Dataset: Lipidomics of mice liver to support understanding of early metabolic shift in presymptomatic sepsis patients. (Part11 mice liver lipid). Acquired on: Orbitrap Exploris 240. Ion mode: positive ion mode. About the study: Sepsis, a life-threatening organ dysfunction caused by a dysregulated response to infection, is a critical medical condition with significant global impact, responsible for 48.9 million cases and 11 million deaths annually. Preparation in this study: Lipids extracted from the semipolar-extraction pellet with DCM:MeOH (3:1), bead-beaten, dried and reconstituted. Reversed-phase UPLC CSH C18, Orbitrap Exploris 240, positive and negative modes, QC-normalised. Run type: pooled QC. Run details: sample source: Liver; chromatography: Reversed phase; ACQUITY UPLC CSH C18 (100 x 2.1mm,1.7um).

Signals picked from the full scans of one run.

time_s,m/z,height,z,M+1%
33,243.183,1.3e7,2,28
33,485.359,8.0e6,1,28
33,384.772,7.5e6,2,41
34,202.180,2.1e7,1,12
35,316.212,3.6e7,1,18
35,279.116,1.8e7,-,-
35,599.390,1.3e7,1,33
35,300.199,6.2e6,-,-
36,221.111,4.0e8,1,12
37,238.099,1.5e9,1,14
37,207.057,6.8e7,1,15
37,220.089,3.9e7,1,15
37,202.078,3.0e7,1,10
37,203.086,7.8e6,-,-
38,430.244,1.2e7,1,30
38,224.084,1.1e7,1,14
42,205.079,4.3e7,1,12
43,449.349,1.9e7,1,28
43,393.286,1.0e7,1,21
43,376.259,7.2e6,-,-
44,415.211,6.0e8,1,26
44,488.301,2.9e8,1,32
44,460.269,2.0e8,1,30
44,432.238,1.9e8,1,27
44,474.285,4.8e7,1,29
44,846.442,2.4e7,1,50
44,453.167,2.2e7,1,24
44,202.078,1.6e7,1,13
44,458.254,1.5e7,1,26
44,281.138,1.5e7,1,23
44,437.193,1.2e7,1,18
44,652.304,8.7e6,1,34
44,397.201,8.5e6,1,29
44,295.118,7.4e6,1,20
44,502.316,5.6e6,1,33
46,250.119,5.7e6,-,-
52,223.064,1.7e7,-,-
52,297.082,5.6e6,-,-
59,568.340,8.4e7,1,35
61,526.293,1.7e7,1,31
62,544.340,6.1e7,1,33
64,297.082,1.6e8,-,-
64,223.064,1.1e8,-,-
64,520.340,1.1e8,1,31
64,389.112,8.9e7,1,31
64,299.062,6.5e7,1,19
64,371.101,5.1e7,1,32
64,298.082,3.5e7,-,-
64,434.170,2.6e7,1,37
64,299.078,2.2e7,1,14
64,281.051,1.9e7,-,-
64,225.043,1.6e7,-,-
64,224.062,1.4e7,1,7
64,411.094,1.3e7,1,32
64,225.060,1.1e7,-,-
64,355.070,9.9e6,1,27
64,202.078,7.0e6,1,10
65,502.293,1.0e7,1,32
65,427.068,8.8e6,1,36
70,546.355,6.1e6,1,30
73,356.389,7.9e6,1,25
80,522.355,1.6e7,1,31
80,496.340,1.6e8,1,28
82,449.079,5.8e6,1,38
84,454.293,1.1e7,1,32
84,529.399,7.1e6,1,28
84,522.204,1.2e7,1,51
84,248.059,5.7e6,-,-
85,463.131,5.8e8,1,42
85,371.101,2.9e8,1,32
85,297.082,2.6e8,-,-
85,445.120,2.2e8,1,42
85,223.064,2.2e8,-,-
85,480.157,1.2e8,1,43
85,299.062,1.1e8,-,-
85,298.082,5.5e7,-,-
85,355.070,3.6e7,1,34
85,299.078,3.4e7,1,16
85,202.078,3.1e7,1,9
85,281.051,3.1e7,-,-
85,485.113,2.9e7,1,44
85,224.062,2.8e7,1,10
85,225.043,2.7e7,-,-
85,300.062,2.2e7,-,-
85,225.061,2.1e7,-,-
85,501.087,1.8e7,1,40
85,467.125,1.5e7,1,21
85,429.089,1.4e7,1,38
85,301.058,1.4e7,1,16
85,227.022,9.2e6,-,-
85,203.086,7.0e6,-,-
85,282.051,6.3e6,-,-
85,207.033,6.0e6,-,-
86,508.188,1.1e8,1,48
89,480.308,6.7e6,1,26
91,523.097,1.2e7,1,46
91,540.124,9.7e6,1,46
94,355.070,8.7e6,1,28
112,523.097,8.1e6,1,47
114,524.371,5.7e7,1,30
119,559.131,2.3e7,1,53
119,575.105,2.1e7,1,58
119,225.043,1.5e7,-,-
119,598.221,9.8e6,1,41
120,554.176,1.5e9,1,49
120,371.101,1.2e9,1,31
120,537.149,3.3e8,1,49
120,519.139,1.2e8,1,49
120,355.070,9.5e7,1,26
120,223.064,5.7e7,-,-
120,202.078,5.2e7,1,10
120,445.120,1.9e7,1,42
120,375.095,1.7e7,1,19
120,297.082,1.7e7,1,21
120,315.093,1.6e7,1,18
120,299.062,1.5e7,1,28
120,203.086,1.2e7,-,-
120,224.063,8.3e6,-,-
120,281.052,7.9e6,-,-
121,582.207,1.5e8,1,51
121,482.324,1.6e7,1,23
121,597.224,1.3e7,-,-
121,285.010,7.6e6,-,-
121,503.107,5.7e6,1,31
121,596.223,2.0e7,-,-
121,577.103,8.8e6,1,38
121,225.061,6.3e6,-,-
130,686.574,1.1e7,1,44
130,353.266,7.5e6,1,22
130,691.529,9.2e6,1,45
134,371.101,1.0e8,1,32
134,355.070,1.4e7,1,30
134,440.410,5.4e7,1,29
136,540.124,9.0e6,1,50
136,523.097,6.9e6,1,46
141,519.139,7.3e6,1,46
145,429.089,1.9e7,1,39
145,582.207,1.4e7,1,56
145,447.099,8.8e6,1,38
155,469.081,7.8e6,1,41
155,447.099,8.6e6,1,40
173,642.209,6.1e6,-,-
174,656.226,1.0e8,1,63
174,297.083,6.6e6,-,-
175,628.195,2.8e9,1,58
175,371.101,2.7e8,1,31
175,223.064,1.9e8,-,-
175,445.120,8.0e7,1,46
175,593.158,7.8e7,1,57
175,355.070,5.5e7,1,23
175,202.078,5.1e7,1,11
175,224.062,2.4e7,1,12
175,633.150,2.2e7,1,59
175,649.124,2.0e7,1,54
175,684.258,9.9e6,1,61
175,203.086,9.7e6,-,-
175,429.089,7.6e6,-,-
175,285.010,6.8e6,-,-
175,611.168,1.2e8,1,62
175,670.242,1.9e7,1,58
175,225.060,1.9e7,-,-
175,225.043,1.3e7,-,-
175,241.074,1.3e7,-,-
176,389.112,2.0e7,1,29
176,299.062,9.0e6,1,27
176,658.225,4.4e7,1,43
177,651.123,9.7e6,-,-
188,742.637,1.2e7,1,47
188,747.592,6.6e6,1,45
188,801.576,6.2e6,1,50
189,381.298,2.2e7,1,22
191,614.143,3.4e7,1,55
192,593.158,6.0e6,1,57
193,445.120,2.1e8,1,41
193,522.204,1.9e8,1,46
193,550.236,1.5e7,1,44
193,429.089,1.0e7,1,35
193,505.178,5.9e6,1,44
195,554.176,5.3e7,1,48
195,519.139,3.1e7,1,48
195,447.099,1.0e7,1,36
195,582.207,9.9e6,1,54
195,559.131,6.5e6,1,49
196,468.441,2.9e7,1,33
196,503.108,1.1e7,1,48
196,524.130,5.6e6,1,54
197,656.226,1.0e7,1,57
197,611.168,9.8e6,1,56
197,568.192,6.0e6,1,46
197,521.118,9.6e6,1,49
199,371.316,9.1e6,1,26
205,371.101,5.1e7,1,31
205,478.178,4.8e7,1,43
205,297.082,8.4e6,-,-
205,355.070,5.7e6,1,26
206,656.226,1.3e7,1,58
206,593.158,1.1e7,1,56
206,431.068,8.6e6,1,43
206,521.118,8.5e6,1,46
207,538.145,2.0e7,1,48
207,630.173,8.1e6,1,63
214,538.144,2.9e8,1,51
214,521.118,2.2e8,1,48
214,566.176,2.5e7,1,47
214,299.062,8.5e6,-,-
216,371.101,1.2e7,1,30
216,478.178,7.5e6,1,41
216,355.070,6.3e6,1,31
221,532.391,6.2e6,1,37
223,733.243,2.1e7,1,51
224,759.276,2.2e7,-,-
224,315.093,2.1e7,-,-
224,760.275,1.8e7,-,-
224,519.139,6.6e6,1,54
224,702.213,3.9e9,1,67
224,445.120,7.2e7,1,33
224,667.176,6.6e7,1,61
224,371.101,6.0e7,1,32
224,223.064,2.8e7,-,-
224,355.070,2.8e7,1,33
224,703.149,1.8e7,1,63
224,463.131,1.2e7,1,46
224,299.062,1.2e7,1,24
224,225.043,8.3e6,-,-
224,285.010,7.3e6,-,-
224,317.090,6.1e6,-,-
224,224.063,6.0e6,-,-
225,202.078,5.4e7,1,10
225,685.187,4.4e7,1,67
225,429.089,2.3e7,1,33
225,744.261,2.1e7,1,73
225,297.082,2.0e7,1,23
225,203.086,1.3e7,-,-
225,359.029,1.1e7,-,-
225,730.245,8.8e7,1,68
225,758.276,3.1e7,-,-
225,707.169,2.5e7,1,72
225,594.158,2.2e7,-,-
225,723.142,2.1e7,-,-
225,724.143,1.6e7,1,62
225,761.274,9.4e6,1,47
225,316.093,6.6e6,-,-
226,593.158,3.4e7,-,-
226,595.156,1.5e7,1,31
227,628.194,2.0e7,1,53
227,633.151,6.5e6,1,52
228,656.226,7.2e6,1,58
237,688.161,3.4e7,1,61
241,822.147,5.8e6,1,72
242,732.222,6.7e6,1,69
246,730.245,1.1e7,1,69
246,667.176,4.2e7,1,64
246,595.137,1.0e7,1,59
248,596.223,5.2e8,1,56
248,519.139,6.9e7,1,51
249,624.254,1.7e7,1,53
249,202.078,6.7e6,1,11
252,642.210,8.1e6,1,57
255,730.245,8.6e6,1,66
261,762.180,1.2e8,1,71
261,822.147,6.3e6,1,71
261,790.211,2.2e7,1,71
263,783.109,6.0e6,1,80
265,667.176,8.3e6,1,62
267,552.197,1.1e8,1,52
267,371.101,2.0e7,1,30
267,445.120,8.7e6,1,39
273,640.195,1.2e7,1,57
273,612.163,4.5e8,1,58
273,595.137,2.3e7,1,51
282,552.197,4.7e7,1,51
283,799.160,1.1e7,-,-
284,804.264,9.9e7,1,77
284,445.120,1.8e7,1,39
284,835.293,1.5e7,-,-
284,203.086,1.4e7,-,-
284,202.078,6.0e7,1,11
284,781.187,1.4e7,1,80
284,299.062,1.4e7,1,22
284,429.089,8.0e6,1,31
284,356.070,7.3e6,-,-
284,268.978,6.4e6,-,-
284,817.259,5.6e6,-,-
285,776.232,3.8e9,1,73
285,741.195,5.4e7,1,72
285,818.280,2.3e7,1,76
285,778.156,2.0e7,1,33
285,371.101,2.0e7,1,31
285,355.070,1.8e7,-,-
285,359.029,8.7e6,1,33
285,778.109,8.1e6,-,-
285,223.063,6.9e6,-,-
285,800.161,5.9e6,1,57
286,389.112,8.0e6,1,34
286,836.293,7.2e6,1,40
286,503.107,5.8e6,-,-
286,832.295,4.6e7,1,82
286,797.161,1.9e7,1,74
286,803.245,5.7e6,-,-
288,726.530,6.1e6,-,-
291,552.197,2.7e7,1,48
295,762.180,2.0e8,1,72
295,745.154,8.6e6,1,76
295,790.211,1.6e7,1,77
297,836.199,1.0e7,1,79
299,519.139,7.0e6,1,47
304,804.554,6.0e6,1,48
315,686.182,1.9e7,1,68
315,669.155,7.0e6,1,61
316,780.554,2.8e7,1,51
316,818.242,6.5e6,1,73
317,762.180,1.4e8,1,71
317,790.211,3.2e7,1,70
317,783.109,9.9e6,1,70
317,767.135,9.5e6,1,70
318,804.226,1.0e7,1,69
321,804.553,2.3e7,1,49
322,854.569,1.0e7,1,54
324,912.197,1.4e7,1,87
325,670.242,6.0e8,1,63
325,593.158,2.0e7,1,52
325,698.274,1.7e7,1,62
325,202.078,5.8e6,1,17
327,716.229,6.6e6,1,73
331,876.560,6.3e6,1,54
332,762.180,3.2e7,1,72
332,790.211,1.5e7,1,73
333,804.227,5.9e6,1,71
340,912.197,1.8e7,1,83
340,940.228,8.6e6,1,90
340,830.569,7.0e7,1,54
343,780.554,2.9e7,1,49
343,762.507,7.4e6,1,49
344,686.182,3.0e8,1,64
344,742.244,2.2e7,1,69
345,836.199,1.7e7,1,81
345,730.538,1.4e7,1,41
347,804.553,8.0e6,1,46
349,940.228,1.0e7,1,86
350,912.197,2.9e7,1,84
350,968.260,8.8e6,1,84
352,626.215,1.8e8,1,60
352,371.101,9.0e6,1,27
352,654.247,1.2e7,1,64
357,762.180,3.2e7,1,72
357,790.212,1.1e7,1,71
358,756.554,9.7e7,1,47
359,593.158,6.8e6,1,52
364,806.569,1.1e8,1,50
364,702.214,2.3e7,1,62
364,685.187,1.3e7,-,-
364,686.186,1.1e7,-,-
364,788.522,1.0e7,1,50
364,687.185,8.1e6,1,52
364,595.136,7.8e6,1,62
365,780.554,4.0e7,1,51
367,906.313,5.0e7,1,86
367,892.298,2.5e7,1,72
368,816.214,2.1e7,-,-
368,299.062,1.0e7,-,-
368,371.101,9.3e6,1,35
368,359.029,7.8e6,-,-
368,203.086,6.6e6,-,-
368,850.251,2.8e9,1,80
368,817.213,1.9e7,1,59
368,851.144,1.7e7,1,76
368,851.359,1.5e7,1,78
368,355.070,1.5e7,1,25
368,871.179,1.4e7,1,88
368,445.120,6.7e6,1,39
368,877.262,6.3e6,-,-
369,878.282,8.9e7,1,83
369,202.078,3.1e7,1,13
369,851.165,1.3e7,-,-
369,285.010,5.9e6,-,-
370,857.200,6.3e6,1,54
370,815.214,2.3e7,-,-
375,626.216,3.9e7,1,57
377,723.143,8.0e6,1,64
377,744.260,7.9e6,1,67
378,702.214,1.3e8,1,64
378,685.187,3.1e7,1,70
378,595.137,2.7e7,1,54
378,730.245,2.9e7,1,63
379,782.569,2.7e8,1,50
379,836.199,2.2e7,1,73
379,804.551,8.0e6,1,53
379,768.554,6.2e6,1,46
380,912.197,6.1e6,1,80
387,626.216,2.6e7,1,60
391,723.143,1.5e7,1,68
391,746.259,9.2e6,-,-
391,651.145,7.3e6,1,65
391,563.074,7.2e6,1,52
391,758.276,7.1e6,-,-
391,832.585,5.6e6,-,-
392,595.137,8.0e7,1,57
392,667.177,4.0e7,1,61
392,702.213,4.4e8,1,65
392,685.187,2.1e7,1,67
